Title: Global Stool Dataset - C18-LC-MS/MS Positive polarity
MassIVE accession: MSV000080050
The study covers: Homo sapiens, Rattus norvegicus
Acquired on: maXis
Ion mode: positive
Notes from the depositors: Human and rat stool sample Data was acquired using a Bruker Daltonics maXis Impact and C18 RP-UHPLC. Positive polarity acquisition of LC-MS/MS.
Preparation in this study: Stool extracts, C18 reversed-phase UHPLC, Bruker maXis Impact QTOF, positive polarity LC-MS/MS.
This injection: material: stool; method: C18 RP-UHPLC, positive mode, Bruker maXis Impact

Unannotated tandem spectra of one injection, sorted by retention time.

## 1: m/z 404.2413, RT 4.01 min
- 120.083 / 100
- 144.084 / 26
- 147.117 / 26
- 162.093 / 35
- 173.129 / 38
- 180.015 / 25
- 187.109 / 47
- 207.115 / 68
- 215.105 / 45
- 280.149 / 24

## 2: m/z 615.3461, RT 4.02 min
- 157.099 / 28
- 167.084 / 59
- 173.131 / 21
- 185.094 / 75
- 201.125 / 68
- 203.142 / 26
- 280.170 / 37
- 298.180 / 21
- 387.230 / 100
- 388.232 / 23

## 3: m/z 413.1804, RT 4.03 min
- 120.081 / 19
- 133.068 / 17
- 144.084 / 25
- 158.157 / 22
- 190.088 / 69
- 191.088 / 18
- 217.100 / 20
- 235.115 / 20
- 291.102 / 100
- 411.150 / 19

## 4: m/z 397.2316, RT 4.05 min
- 120.082 / 53
- 129.103 / 89
- 173.130 / 100
- 209.095 / 27
- 226.124 / 47
- 244.133 / 49
- 258.164 / 17
- 295.172 / 19
- 355.176 / 15
- 391.205 / 15

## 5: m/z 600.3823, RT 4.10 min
- 143.120 / 52
- 171.115 / 100
- 203.142 / 12
- 228.138 / 21
- 242.153 / 77
- 243.159 / 14
- 299.177 / 18
- 313.229 / 12
- 341.223 / 22
- 483.336 / 12

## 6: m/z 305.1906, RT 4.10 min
- 120.083 / 16
- 121.090 / 11
- 129.066 / 6
- 136.077 / 7
- 138.094 / 12
- 148.073 / 7
- 163.042 / 5
- 172.082 / 5
- 180.105 / 100
- 181.107 / 9

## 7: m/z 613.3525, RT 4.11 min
- 120.084 / 33
- 133.064 / 21
- 168.066 / 21
- 180.103 / 31
- 201.121 / 22
- 215.134 / 28
- 387.228 / 22
- 610.317 / 21
- 611.322 / 23
- 613.353 / 100

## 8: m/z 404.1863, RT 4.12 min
- 120.064 / 40
- 120.083 / 46
- 136.080 / 50
- 159.089 / 57
- 180.104 / 100
- 201.122 / 36
- 315.133 / 41
- 402.167 / 40
- 402.214 / 39
- 404.186 / 68

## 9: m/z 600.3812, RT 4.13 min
- 120.079 / 15
- 136.078 / 21
- 143.119 / 32
- 157.100 / 16
- 166.091 / 16
- 171.115 / 100
- 180.103 / 22
- 228.138 / 26
- 239.178 / 15
- 242.152 / 74

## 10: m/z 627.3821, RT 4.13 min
- 120.084 / 19
- 143.121 / 20
- 171.114 / 49
- 180.106 / 15
- 203.141 / 13
- 245.117 / 100
- 246.122 / 13
- 270.186 / 74
- 271.186 / 19
- 383.268 / 18

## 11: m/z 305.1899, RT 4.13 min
- 115.060 / 8
- 120.083 / 12
- 121.094 / 14
- 136.077 / 14
- 138.093 / 18
- 180.103 / 100
- 181.107 / 11
- 188.110 / 9
- 229.104 / 15
- 242.125 / 10

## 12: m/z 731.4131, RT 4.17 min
- 110.073 / 19
- 198.101 / 18
- 213.122 / 18
- 287.084 / 20
- 291.173 / 23
- 329.116 / 18
- 490.278 / 18
- 729.217 / 22
- 729.262 / 22
- 731.414 / 100
